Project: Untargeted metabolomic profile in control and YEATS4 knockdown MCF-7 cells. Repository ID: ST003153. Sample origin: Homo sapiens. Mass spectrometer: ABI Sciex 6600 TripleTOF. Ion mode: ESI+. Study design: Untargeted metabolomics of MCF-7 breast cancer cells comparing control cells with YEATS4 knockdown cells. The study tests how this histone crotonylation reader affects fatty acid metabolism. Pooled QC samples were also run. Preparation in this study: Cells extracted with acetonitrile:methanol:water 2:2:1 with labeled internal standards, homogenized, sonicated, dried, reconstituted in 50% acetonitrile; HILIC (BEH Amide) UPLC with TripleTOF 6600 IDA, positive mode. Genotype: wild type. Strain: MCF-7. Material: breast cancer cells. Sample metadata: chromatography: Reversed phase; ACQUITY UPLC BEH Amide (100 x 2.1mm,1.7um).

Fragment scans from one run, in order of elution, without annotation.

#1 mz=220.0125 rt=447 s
       mz        RA
===================
  44.0505       100
  45.9262        25
  48.0152        25
  67.0495        25
  82.0656        50
  84.0495        25
  90.0461        25
  95.0644        25
  97.0353        25
  98.0736        25
 128.0797        25
 129.0517        25
 135.0134        25
 150.9239        25
 151.9166        21
 152.8047        21
 156.0303        21
 156.8512        21
 158.0415        25
 174.0140        25
 184.9556        25
 185.0798        25

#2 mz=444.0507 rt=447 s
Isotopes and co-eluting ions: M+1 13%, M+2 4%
       mz        RA
===================
  97.0326         6
 152.0604       100
 184.0850         4
 264.1156         4
 346.0572         6
 426.1830         4

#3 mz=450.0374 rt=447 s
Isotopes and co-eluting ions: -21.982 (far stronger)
       mz        RA
===================
  55.0834         9
  60.9069         9
  97.0284        26
 119.0102         9
 123.0531         9
 128.0717         9
 129.1044         9
 130.0563         9
 136.0654        43
 148.0527         9
 152.0621        26
 157.1206         9
 158.0503         9
 178.0583         9
 179.0968         9
 185.9680        17
 200.9402       100
 217.0009        17
 238.1321        17
 250.0960        43
 296.9620        26
 352.0489        17

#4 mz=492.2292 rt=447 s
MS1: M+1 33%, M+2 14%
       mz        RA
===================
  60.9881        11
  85.0134        11
  92.0603        11
 102.0604        11
 110.0716        11
 129.0996        11
 147.1921        11
 170.0601        11
 200.9362        11
 204.1423        11
 216.1219       100
 219.0553        11
 250.0804        11
 258.0888        11
 272.1491        11
 306.0788        11
 319.1282        11
 320.9963        11
 359.8387        11
 363.0717        11
 414.2935        11
 492.2263        57

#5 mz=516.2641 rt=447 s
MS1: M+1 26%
       mz        RA
===================
  47.9150         9
  70.0678        27
  97.0312         9
 114.1051         9
 115.0695         9
 122.0636         9
 126.0504         9
 136.0621         9
 160.9077         9
 175.1225         9
 213.0976         9
 216.0868         9
 256.8891         9
 260.0590         9
 263.2302         9
 270.7760         9
 300.0724         9
 303.1428        18
 314.1617         9
 333.7889         9
 401.2339        63
 516.2689       100

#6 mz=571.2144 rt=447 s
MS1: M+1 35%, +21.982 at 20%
       mz        RA
===================
  63.0299         3
  81.0831         3
  94.1104         3
  96.0880         3
 104.0621         3
 114.8931         3
 117.0650         3
 120.0458         3
 123.0578         3
 129.1060         3
 131.0712         6
 136.0654         9
 162.0005         3
 243.1090         3
 250.0938         3
 259.1125         3
 260.1270         3
 292.1333         3
 295.1049       100
 401.2311         6
 509.1123         6
 516.2689         6

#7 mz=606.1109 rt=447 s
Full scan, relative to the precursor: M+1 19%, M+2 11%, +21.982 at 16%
       mz        RA
===================
 152.0621       100
 295.1074         5
 444.0556        51

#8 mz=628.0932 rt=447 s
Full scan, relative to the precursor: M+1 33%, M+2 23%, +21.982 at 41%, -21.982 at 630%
       mz        RA
===================
 134.8828        12
 136.0490        12
 152.0621        58
 158.0432        12
 174.0473        35
 189.2171        12
 200.9362        23
 208.1415        12
 222.1634        12
 241.0885        12
 248.0931        12
 257.0220        12
 274.1047        12
 277.0653        12
 280.1194        12
 296.6981        12
 296.9789        23
 305.0569        12
 314.9767        47
 444.0615        23
 446.0836        23
 466.0438       100

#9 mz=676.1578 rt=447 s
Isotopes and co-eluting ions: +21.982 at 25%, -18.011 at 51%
       mz        RA
===================
 123.0594        67
 159.0998        33
 179.7971        33
 214.0362        33
 234.0874        33
 246.8859        67
 247.0980        67
 261.3093        33
 287.9138        33
 323.1805        33
 325.0021        33
 331.7636        33
 345.0932        33
 370.0081        33
 371.0360        33
 375.1567        33
 386.0467        33
 412.0453        67
 413.0415       100
 430.0620        33
 432.2127        33
 667.2628        67

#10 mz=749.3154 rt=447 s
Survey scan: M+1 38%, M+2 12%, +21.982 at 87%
       mz        RA
===================
 126.0598        16
 168.0738        16
 169.7963         8
 180.0931         8
 181.7832         8
 184.0850         8
 186.0830        24
 204.0881       100
 222.1110         8
 245.1203         8
 248.8596         8
 257.2744         8
 304.8630         8
 366.1443        48
 386.0411        16
 425.1826        16
 528.2192        60
 546.2156        16
 587.2499        31
 651.0983        16
 676.3547        16
 731.2860        16

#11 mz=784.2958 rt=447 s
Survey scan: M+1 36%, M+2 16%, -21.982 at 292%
       mz        RA
===================
  68.9197         2
  86.1002         2
  87.0980         2
 167.2185         2
 168.0738         2
 204.0921         3
 217.1127         2
 265.0598         2
 358.2835         2
 366.1443         2
 388.0872         2
 437.8347         2
 483.3647         2
 493.1840        25
 498.2279         2
 528.2289         2
 543.9483         2
 564.0626         2
 564.7772         2
 571.8563         2
 587.1989         2
 784.2908       100

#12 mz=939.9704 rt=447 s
       mz        RA
===================
 136.0818        20
 261.7184        20
 263.2074        20
 295.1895        20
 318.0972        20
 328.2761        20
 331.0652        20
 335.1408        20
 352.3918        20
 385.3567        20
 439.3033        20
 440.0371        20
 440.3025        20
 458.2191        20
 470.7308        20
 487.0362        20
 493.1778        20
 577.6244        40
 590.3532        20
 784.3104       100
 784.4207        40
 799.0598        40

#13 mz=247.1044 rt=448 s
       mz        RA
===================
 119.0393         9
 136.0670       100
 148.0697         8

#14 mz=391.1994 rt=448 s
       mz        RA
===================
  70.0678         7
  71.0867        13
  77.0249         7
  80.0512         7
  84.0469        13
 101.0718         7
 102.0618         7
 119.0378        13
 122.0714        13
 129.1076         7
 130.0915        13
 136.0637       100
 136.9339        13
 147.1153        20
 148.0715         7
 149.0273        64
 154.0616         7
 155.0819         7
 181.0713         7
 195.1003         7
 199.0837         7
 262.1550        13

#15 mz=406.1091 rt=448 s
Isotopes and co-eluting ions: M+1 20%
       mz        RA
===================
  58.0661        25
  65.9493        25
  84.0843        25
 110.0775        50
 122.8474        25
 123.0593        25
 129.0676        25
 135.0590        25
 136.0441        25
 156.0846        25
 181.0657        50
 184.0811        50
 187.0600        25
 194.1122        25
 199.0718        25
 207.0480        25
 211.0754        25
 213.0585        25
 217.0795        25
 223.0566        25
 303.0669        50
 331.0650       100

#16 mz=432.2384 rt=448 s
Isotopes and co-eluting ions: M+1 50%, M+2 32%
       mz        RA
===================
  44.0496        67
  45.0750        33
  67.9976        33
  89.0566        33
  98.0555        33
 114.0240        33
 119.8764        33
 127.8698        33
 131.0341        33
 133.0868        33
 142.0293        67
 174.0213        33
 182.9161        33
 186.1002        33
 189.1030        33
 197.1097        33
 200.1400        33
 201.9973        33
 203.1695        33
 213.9395        33
 267.1229        67
 415.2120       100

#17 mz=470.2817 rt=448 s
       mz        RA
===================
  81.0325         6
  84.0817       100
  86.0988         6
  97.0284         9
 111.0483         6
 130.0546         6
 136.0703         6
 140.0348         6
 142.0376         9
 148.0817         6
 162.0291        16
 170.0325         9
 179.0573        16
 186.0369         6
 208.0725        26
 220.0652         9
 238.0821        19
 256.0945        13
 274.1046        13
 311.0804         9
 386.1183        24
 434.1371         9

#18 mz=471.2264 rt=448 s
       mz        RA
===================
  70.0666        17
  72.0808       100
  84.0817        21
  85.0860         9
 111.0454         9
 130.0514         9
 147.0813         9
 159.0784         9
 168.0664         9
 186.0829         9
 204.0960         9
 208.0644        13
 209.0690         9
 225.0972        17
 226.0808        13
 227.1217        13
 237.0965        17
 238.0821         9
 239.0850        13
 273.1167        17
 372.2361        13
 374.1719        17

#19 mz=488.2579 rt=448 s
       mz        RA
===================
  72.0831        17
  84.0817        17
  87.9038        17
 129.1107        34
 136.0621        17
 147.0864        17
 164.1685        17
 184.0811        17
 186.0791        17
 196.0574        17
 201.0816        17
 206.0502        17
 208.0765        17
 213.0995        17
 225.0951        17
 227.1217        17
 234.2917        17
 258.1587        17
 347.0434        34
 373.2210        51
 471.2552        34
 488.2650       100

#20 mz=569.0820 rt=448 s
       mz        RA
===================
  44.0468         5
  51.0745         5
  91.1053         5
 136.0670        21
 177.0395        10
 178.0451        10
 184.0506         5
 193.0719         5
 206.0482         5
 231.0461         5
 235.0279         5
 244.0652        10
 245.0542         5
 247.1045         5
 322.3851        10
 348.0888        10
 373.2210        10
 421.0947        10
 422.1076        21
 428.0445       100
 476.1277        10
 551.1664        10

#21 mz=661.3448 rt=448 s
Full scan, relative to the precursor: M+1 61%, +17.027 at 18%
       mz        RA
===================
  42.0050        33
  54.0525        33
 107.9820        33
 123.0578       100
 126.0614        33
 170.0564        33
 232.0577        33
 257.1706        33
 319.3842        33
 338.7471        33
 343.1378        33
 369.2028        33
 376.1644        33
 386.2039        33
 398.1796        33
 415.0488        33
 422.0787        33
 428.0387        33
 430.2805        33
 465.9951        67
 486.5058        33
 496.2566        33

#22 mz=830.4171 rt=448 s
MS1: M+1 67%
       mz        RA
===================
  66.9448        11
  97.0173        11
 183.1461        11
 223.0818        22
 227.1153        11
 272.7034        11
 295.1555        11
 304.6789        11
 308.1081        11
 328.0749        11
 386.2205        11
 392.2649        11
 428.0678        11
 541.5613        11
 566.0435        11
 574.2717        11
 584.2872        11
 589.9945        11
 602.3130        33
 610.9839        11
 683.3498        22
 830.4195       100

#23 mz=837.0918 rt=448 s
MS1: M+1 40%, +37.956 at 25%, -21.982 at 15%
       mz        RA
===================
  70.0443        10
  71.0689        21
  83.8679        10
 120.0257        10
 136.0654        10
 180.9655        21
 348.0862       100
 357.0687        10
 358.2408        10
 371.2037        10
 422.2520        10
 513.3287        10
 577.8641        10
 578.9896        10
 584.2701        10
 587.3621        10
 593.3069        10
 597.7998        10
 641.0211        10
 682.7657        10
 777.3945        21
 830.4155        21

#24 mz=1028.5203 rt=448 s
       mz        RA
===================
 112.1232       100
 136.0834       100
 231.0483        50
 301.8277        50
 309.7161        50
 313.6835        50
 348.0862        50
 383.6810        50
 389.2064        50
 432.2476        50
 437.5288        50
 462.8604        50
 500.7467        50
 542.8735        50
 557.3138       100
 571.3051       100
 572.1082        50
 574.2784        50
 668.5992       100
 936.4630       100
 969.1621       100
1028.5131       100

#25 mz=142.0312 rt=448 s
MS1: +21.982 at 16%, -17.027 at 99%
       mz        RA
===================
  42.0360         3
  44.0515       100

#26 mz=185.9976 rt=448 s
       mz        RA
===================
  44.0515         5
  45.0335        19
  46.0368         5
  56.0524         5
  59.0545         5
  60.0817        14
  70.0667        19
  71.0761        23
  72.0784         9
  80.9794         5
  82.9797         5
  84.0830         5
  86.0989        66
  88.1043         9
  98.9846        14
 100.9913        54
 102.9968         9
 106.1107         9
 125.0033         9
 126.0062        19
 127.0100       100
 168.0629         9

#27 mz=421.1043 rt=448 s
       mz        RA
===================
  71.0749        50
  82.0363       100
  86.0950        50
  97.0285        50
 100.9941       100
 127.0020        50
 132.0157        50
 165.8656        50
 170.0491        50
 209.0996        50
 241.0340        50
 245.0698        50
 249.1235        43
 251.9040        43
 257.2609        43
 258.8638        50
 263.0342        43
 263.2303        43
 270.7391        43
 301.3593        50
 360.6631        50
 404.0625        50

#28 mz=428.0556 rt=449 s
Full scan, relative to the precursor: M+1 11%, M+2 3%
       mz        RA
===================
  97.0312         3
 136.0671       100
 348.0838        13

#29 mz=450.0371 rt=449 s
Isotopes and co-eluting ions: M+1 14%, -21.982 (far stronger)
       mz        RA
===================
  48.0503         4
  97.0285        16
 117.0133         4
 136.0638       100
 158.0804         4
 184.0774         4
 190.0842         4
 197.1354         4
 198.9827        12
 199.1156         4
 200.9402        64
 213.0299         4
 216.9948        12
 221.0546         4
 227.1112         4
 238.1235         4
 250.1005        27
 264.1522         4
 288.0952         4
 296.9766        12
 314.9793         8
 348.0811        16

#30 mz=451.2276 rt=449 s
       mz        RA
===================
  70.0643        20
  84.0469        20
  86.0976        40
  97.0285        20
 126.0599        20
 127.0385        20
 130.0563        20
 136.0490        20
 137.0689        20
 143.8709        20
 147.0882        20
 153.0829        20
 170.0583        40
 200.9362       100
 204.8779        20
 216.9948        20
 217.9958        20
 229.0405        20
 229.1426        20
 248.1308        60
 250.1027        40
 331.1854        60

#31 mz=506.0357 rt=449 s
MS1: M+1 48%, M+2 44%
       mz        RA
===================
  97.0285         6
 112.0578         6
 136.0654       100
 141.1147         6
 152.0535         6
 153.0603        12
 184.0774         6
 221.2511         6
 239.1395         6
 246.0586         6
 267.0381         6
 268.1162         6
 270.0689         6
 278.1449         6
 285.1449         6
 302.8127         6
 308.1230         6
 308.2291         6
 330.0713         6
 351.1794         6
 380.9991         6
 408.0527        12

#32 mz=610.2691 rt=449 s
       mz        RA
===================
  86.0989        12
 126.0630        12
 136.0753        12
 139.8903        12
 145.0618        12
 147.0711        12
 161.9129        12
 204.0941        25
 221.0922        49
 229.1277        12
 231.0420        12
 281.0635        25
 287.0370        12
 313.1910        12
 355.0880       100
 359.8895        12
 401.0116        25
 415.0576        12
 425.5160        12
 463.8045        12
 489.0730        25
 506.2467        25

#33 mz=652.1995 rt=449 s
       mz        RA
===================
 171.0917        13
 177.0415        13
 195.9592        13
 231.0313        13
 252.8908        13
 298.1596        13
 348.0759        13
 355.0959        13
 367.0970        13
 382.2044        13
 384.0942        13
 417.9947        13
 421.1065        13
 426.2033        13
 448.1252        26
 449.0122        13
 461.0574        26
 523.1476        26
 577.1788        26
 590.1075        95
 591.1766       100
 634.0876        26

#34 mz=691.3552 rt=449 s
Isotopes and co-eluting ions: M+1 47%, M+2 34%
       mz        RA
===================
  60.8949        17
  96.1128        17
 165.8185        17
 248.7311        17
 447.2064        17
 455.0628        17
 469.9019        17
 493.9865        17
 517.3872        17
 532.5791        17
 575.8088        17
 576.2979        34
 577.1552        17
 590.1109        17
 591.1526        17
 604.9203        17
 627.8217        17
 629.1111        17
 634.0806        17
 636.3085        17
 652.1818        17
 691.3566       100

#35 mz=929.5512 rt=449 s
       mz        RA
===================
  70.0655        50
  72.0868        50
  75.9862        50
 130.1300        50
 159.0945        50
 196.1205        50
 286.9942        50
 344.2922        50
 377.7308        50
 393.3319        50
 401.9747        50
 431.2345        50
 443.2180        50
 452.3089       100
 542.2617       100
 583.3265        50
 614.3342        50
 619.0352        50
 673.6457        50
 691.3751        50
 692.3177        50
 699.8483        50

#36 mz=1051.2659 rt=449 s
       mz        RA
===================
  76.0291        50
 102.0178        50
 133.0593        50
 181.1452        50
 245.9903        50
 330.2270        50
 348.3434        50
 404.2376        50
 464.4494        50
 485.5270        50
 568.4169        50
 828.9667        50
 866.4081        50
 883.0297        50
 903.8523        50
 917.4914        50
 918.4495        50
 929.5137        50
 950.1377        50
 954.1359        50
1004.5063       100
1051.2728       100

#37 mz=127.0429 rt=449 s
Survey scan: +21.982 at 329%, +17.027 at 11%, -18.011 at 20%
       mz        RA
===================
  41.9723        86
  43.0305       100
  45.9254        86
  46.0483        86
  46.9424        86
  54.9855        86
  59.0503       100
  61.0475        86
  61.9291        86
  63.9516        86
  66.0648        86
  66.9323        86
  67.0554        86
  68.0522       100
  69.0424        86
  70.0139        86
  70.9850        86
  73.9591        86
  74.9024        86
  76.0391        86
  76.9006        86
  85.0538       100

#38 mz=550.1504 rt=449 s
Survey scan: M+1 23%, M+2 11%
       mz        RA
===================
 130.0549        10
 131.0489         5
 136.0477         8
 177.0381       100
 211.0841        10
 231.0488        55
 235.0328        10
 243.0525        44
 245.0724        25
 265.0420        10
 271.0333        16
 275.0275        19
 288.0718        10
 306.0918        13
 318.0753        13
 346.0710        10
 384.0977         8
 421.1073        97
 475.1082        53
 487.1333         8
 533.1186         8
 550.1454        30

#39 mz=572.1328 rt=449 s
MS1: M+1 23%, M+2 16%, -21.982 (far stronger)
       mz        RA
===================
  87.0877        20
  92.0227        20
 136.0460        20
 165.8840        20
 177.0381        60
 184.0835        40
 211.0800        40
 231.0574        80
 232.9947        20
 243.0437        20
 245.0746        40
 271.0310        40
 275.0275        40
 305.1508        40
 306.0942        40
 318.0728        40
 421.1101       100
 443.0975        80
 457.1707        40
 475.1175        80
 550.1586        60
 554.1412        40

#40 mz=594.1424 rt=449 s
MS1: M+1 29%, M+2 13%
       mz        RA
===================
 130.0598         5
 136.0395        14
 149.0379         5
 155.1103         5
 177.0437        61
 204.0865        10
 211.0310        14
 231.0488        31
 243.0481        28
 245.0658        19
 271.0356        19
 275.0345        14
 288.0814        10
 306.0868        14
 318.0728        10
 364.0854        10
 421.0957       100
 475.1144        24
 519.1222        14
 532.1553        10
 550.1553        19
 572.1466        10

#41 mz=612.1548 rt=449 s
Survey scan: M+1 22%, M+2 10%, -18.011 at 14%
       mz        RA
===================
 177.0399        57
 211.0820         4
 231.0510        17
 243.0503        17
 245.0658         5
 271.0287         3
 275.0275        12
 306.0868        16
 318.0728         9
 346.0605         4
 421.1044       100
 475.1205        23
 550.1454        30

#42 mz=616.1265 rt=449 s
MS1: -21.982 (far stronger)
       mz        RA
===================
 131.0505         4
 177.0362        30
 179.0332         6
 184.0892         4
 211.0800         4
 231.0531        10
 235.0307         4
 243.0503        13
 245.0680         6
 275.0251         8
 288.0790         4
 289.0674         4
 306.0844        14
 318.0678        12
 328.0604         4
 346.0762         4
 421.1015       100
 425.0936        10
 443.0857         8
 475.1113        18
 550.1487        49
 572.1466         6

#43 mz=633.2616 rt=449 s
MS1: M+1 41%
       mz        RA
===================
 107.1063        33
 110.0748        67
 130.0549        33
 147.0748        33
 184.0759       100
 189.0977        33
 222.1953        33
 225.0977        67
 273.1220       100
 283.1436        33
 291.1115        33
 305.0747        33
 309.1532        33
 321.8309        33
 342.1787        33
 443.1005        33
 471.2258        33
 502.2901        33
 504.1722        33
 509.0975       100
 572.1432        67
 615.2274        67

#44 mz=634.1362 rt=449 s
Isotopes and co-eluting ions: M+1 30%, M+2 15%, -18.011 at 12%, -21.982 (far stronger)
       mz        RA
===================
 330.0872         6
 443.0827        22
 554.1214         6
 572.1298       100
 634.1348         3

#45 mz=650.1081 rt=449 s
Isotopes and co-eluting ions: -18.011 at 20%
       mz        RA
===================
  74.0522         6
 136.0640         6
 276.1917         6
 279.0649         6
 294.0587         6
 312.0510         6
 314.9874         6
 330.0897         6
 344.0321        12
 346.0631        12
 354.0935         6
 355.6555         6
 378.0238         6
 390.2033         6
 428.0514        12
 443.0797        23
 459.0687        17
 544.1166        12
 554.1115        12
 572.1298        83
 588.1063       100
 632.1015        12

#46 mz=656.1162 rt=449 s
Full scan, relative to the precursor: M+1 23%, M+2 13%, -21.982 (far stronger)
       mz        RA
===================
  87.9779        20
 125.9907        20
 147.0816        20
 223.0193        40
 225.0977        20
 254.1198        20
 310.2290        20
 317.0435        20
 352.0654        40
 361.7668        20
 365.1239        20
 397.2949        20
 409.1045        20
 426.9124        20
 457.6606        20
 465.0926        20
 514.8372        20
 568.3576        20
 588.1097        60
 594.1063        80
 638.1011        40
 656.1226       100

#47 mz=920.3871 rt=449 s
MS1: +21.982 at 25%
       mz        RA
===================
  86.0742         5
  99.1120         5
 108.1093         5
 168.9955         5
 188.0247         5
 188.2020         5
 204.0503         5
 219.0308         5
 245.2617         5
 248.1268        40
 249.3103         5
 290.0981        10
 294.9945         5
 308.1088         5
 350.1825         5
 366.1612        10
 433.2280         5
 451.2224       100
 613.2943        34
 673.2530        29
 857.8391        10
 920.3773        46

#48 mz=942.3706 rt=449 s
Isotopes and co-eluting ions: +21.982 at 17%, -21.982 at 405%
       mz        RA
===================
 160.9722        16
 308.1063        32
 311.3613        16
 402.2657        16
 451.2224        47
 510.2587        16
 601.2767        16
 613.2559        16
 635.2749        16
 673.2567        32
 673.4280        14
 673.5557        14
 674.6175        14
 703.9863        16
 726.4120        16
 739.3629        16
 758.4191        16
 774.3938        16
 807.4058        16
 881.4200        16
 920.3815        32
 942.3751       100

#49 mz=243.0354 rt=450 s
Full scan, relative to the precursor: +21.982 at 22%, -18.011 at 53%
       mz        RA
===================
  43.0176        33
  51.0043        33
  68.0499        67
  69.0354        33
  73.0326        67
  81.0365        33
  84.0497        33
  85.0278        33
  98.9890        33
 102.9713        33
 109.0348       100
 127.0450        33
 135.0855        33
 140.0252        67
 151.0589        67
 206.9757        33
 223.1222        33
 223.9984        33
 224.1499        67
 225.7582        33
 225.9229        67
 226.0962        67

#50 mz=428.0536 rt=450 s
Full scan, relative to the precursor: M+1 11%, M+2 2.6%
       mz        RA
===================
 136.0657       100
 348.0844         9

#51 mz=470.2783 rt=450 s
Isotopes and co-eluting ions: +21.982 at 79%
       mz        RA
===================
  84.0806       100
  97.0314         6
 129.1127         6
 130.0533         6
 136.0657        67
 208.0709        12
 226.0877         6
 238.0827         9
 245.0658         6
 269.0703         6
 291.0732         6
 297.0982         6
 330.0718         6
 337.2365         6
 348.0792        12
 386.1248        12
 416.1615         6
 434.1470         6
 452.1513         6
 452.2708         6
 470.2806        60

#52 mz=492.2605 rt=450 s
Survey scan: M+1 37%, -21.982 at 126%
       mz        RA
===================
  72.0774         8
  84.0883         8
 112.0327         8
 121.0784         8
 151.1315         8
 151.8926         8
 156.0481         8
 175.1266        15
 177.9386         8
 184.0835         8
 186.0815        15
 200.8450         8
 204.0985         8
 204.7898         8
 213.0919         8
 216.0997         8
 244.9998        15
 255.1199        15
 272.1474        38
 372.2180        15
 457.2338        15
 492.2647       100

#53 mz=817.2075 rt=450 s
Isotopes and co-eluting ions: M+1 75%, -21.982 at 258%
       mz        RA
===================
 136.0755        15
 161.8042         8
 176.9315         8
 180.8808         8
 183.8910         8
 184.0778       100
 190.2028         8
 199.0901         8
 206.0688        15
 207.9919         8
 213.9174         8
 217.1442         8
 249.8276         8
 255.7331         8
 477.0340        15
 492.2710        23
 494.2155        15
 676.0199        15
 754.1021        15
 755.1985        45
 799.2123        31
 817.2151        61

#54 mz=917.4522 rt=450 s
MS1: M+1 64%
       mz        RA
===================
  92.1252         7
 184.0892         7
 193.7780         3
 201.1398         3
 204.0905         3
 206.0325         3
 208.8907         3
 215.1421         3
 218.9788         3
 227.1370         7
 243.3046         3
 285.9790         3
 290.1771         3
 313.1568         7
 479.2466         7
 602.2972         7
 657.1597         7
 671.3254         7
 770.3904        17
 799.1885         7
 817.4803         7
 917.4463       100

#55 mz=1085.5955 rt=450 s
       mz        RA
===================
  86.0977        26
  92.0052        18
 237.1382         9
 241.7921         9
 247.7617         9
 248.8712         9
 257.9313         9
 342.2515       100
 343.2584        26
 405.1968        18
 455.3425        26
 506.6651         9
 515.4560         9
 542.4656        18
 913.4960        18
 917.4420        18
 918.0466        18
 967.4326        18
 991.5352        18
1013.5840        18
1014.5775        18
1068.1470        18

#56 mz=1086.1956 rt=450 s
       mz        RA
===================
 184.0892        21
 185.0266        10
 208.9659        10
 232.9883        10
 245.1846        10
 284.3035        10
 293.8033        10
 294.1190        10
 307.1549        10
 313.1120        10
 342.2437       100
 343.2636        21
 541.7752        10
 555.1606        10
 568.2873        10
 712.6825        10
 717.3235        10
 799.4150        21
 913.5214        21
1072.3400        21
1082.1880        31
1082.7845        21

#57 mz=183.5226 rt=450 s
       mz        RA
===================
  45.0354         8
  56.0525         3
  60.0839        10
  71.0750        25
  80.9757         4
  86.1003        96
  98.9889        54
 104.1096         5
 125.0051       100
 166.0686         4

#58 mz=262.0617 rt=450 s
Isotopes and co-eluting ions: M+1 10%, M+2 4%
       mz        RA
===================
  60.0828         5
  71.0738         6
  86.0990        50
  98.9889         4
 125.0035         7
 158.9547         6
 166.9590         3
 184.9731       100
 202.9817         5
 244.0482         3

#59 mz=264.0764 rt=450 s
       mz        RA
===================
  56.0504         5
  60.0807        12
  71.0750        14
  78.9874         4
  86.0990       100
  87.1047         4
  88.0253         4
 104.1124         4
 134.0340         4
 153.0744         4
 158.9565         7
 160.9507         9
 166.0704         4
 166.9608        11
 184.9731        70
 185.9741         7
 186.9701        78
 202.9897         5
 204.9788        13
 244.0482         5
 246.0501         7
 262.0577         7

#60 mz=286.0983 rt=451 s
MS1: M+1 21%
       mz        RA
===================
  60.0861         9
  70.0703         4
  71.0774         9
  84.0832         4
  86.0990        60
  92.0753         4
 104.1139        13
 124.9516         4
 129.0998         4
 140.9413         4
 150.0553         4
 158.9529         9
 164.9801         9
 166.9627         4
 179.0238         4
 184.9712        46
 186.9643        13
 209.0085       100
 211.9956         9
 227.0205        13
 268.0844        17
 286.1025        13

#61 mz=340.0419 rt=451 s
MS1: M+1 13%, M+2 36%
       mz        RA
===================
  60.0796         7
  62.0209         3
  84.0445         7
  86.1003        22
  98.9903         7
 123.0596         7
 130.0533        10
 131.0473        10
 155.0840         7
 178.9448        10
 181.0736         7
 184.0796        16
 185.0820        16
 193.0372         7
 199.0822         7
 209.0126         7
 218.9267        10
 236.9369         7
 262.9548       100
 280.9579        10
 322.0376        13
 340.0424        10

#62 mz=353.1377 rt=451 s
       mz        RA
===================
  60.0828         3
  86.0964         8
 125.0019         7
 184.0815       100
 262.9594         4

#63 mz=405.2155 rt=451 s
       mz        RA
===================
  97.0314       100
 113.0360         3
 129.1110         3
 147.1190        12
 184.0777        11
 387.2079         5
